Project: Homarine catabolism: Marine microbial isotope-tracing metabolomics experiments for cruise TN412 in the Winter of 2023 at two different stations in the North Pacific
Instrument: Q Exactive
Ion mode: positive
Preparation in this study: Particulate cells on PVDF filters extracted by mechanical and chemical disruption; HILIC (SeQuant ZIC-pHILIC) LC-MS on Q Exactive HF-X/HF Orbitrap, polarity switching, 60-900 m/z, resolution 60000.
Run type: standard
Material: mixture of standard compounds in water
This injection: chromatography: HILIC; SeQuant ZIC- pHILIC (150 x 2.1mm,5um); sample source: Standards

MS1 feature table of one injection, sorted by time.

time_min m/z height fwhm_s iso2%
0.04 297.082 1.7e5 5 -
0.04 171.149 1.6e5 279 -
0.04 137.132 1.3e5 5 -
0.04 170.027 1.2e5 7 -
0.04 71.086 8.4e4 5 -
0.05 123.044 2.2e5 5 -
0.05 121.101 1.8e5 5 -
0.05 121.029 1.6e5 5 -
0.05 135.117 1.5e5 5 -
0.05 127.112 1.5e5 6 -
0.05 111.117 1.2e5 6 -
0.05 186.022 1.1e5 5 -
0.05 149.045 8.6e4 5 -
0.05 167.107 6.3e4 7 -
0.05 133.101 3.8e4 8 -
0.05 185.117 3.3e4 4 -
0.07 230.084 5.2e4 7 -
0.07 399.347 3.6e4 5 -
0.09 76.040 1.7e5 3 -
0.09 102.055 1.2e5 5 -
0.10 125.082 1.9e5 3 -
0.10 68.050 1.7e5 8 -
0.10 138.969 1.4e5 3 -
0.10 110.072 1.3e5 8 -
0.10 236.073 1.1e5 5 -
0.10 136.971 1.1e5 4 -
0.10 69.045 9.6e4 4 -
0.10 111.056 9.3e4 6 -
0.10 73.040 9.2e4 10 -
0.12 124.041 1.4e5 6 -
0.12 160.097 7.9e4 6 -
0.12 109.076 6.1e4 6 -
0.13 363.087 2.1e5 20 -
0.13 94.066 2.1e5 6 -
0.13 252.928 1.9e5 35 -
0.13 292.876 1.6e5 7 -
0.13 423.156 1.4e5 4 -
0.13 408.145 1.2e5 15 -
0.13 66.035 8.5e4 11 -
0.13 340.268 8.4e4 8 -
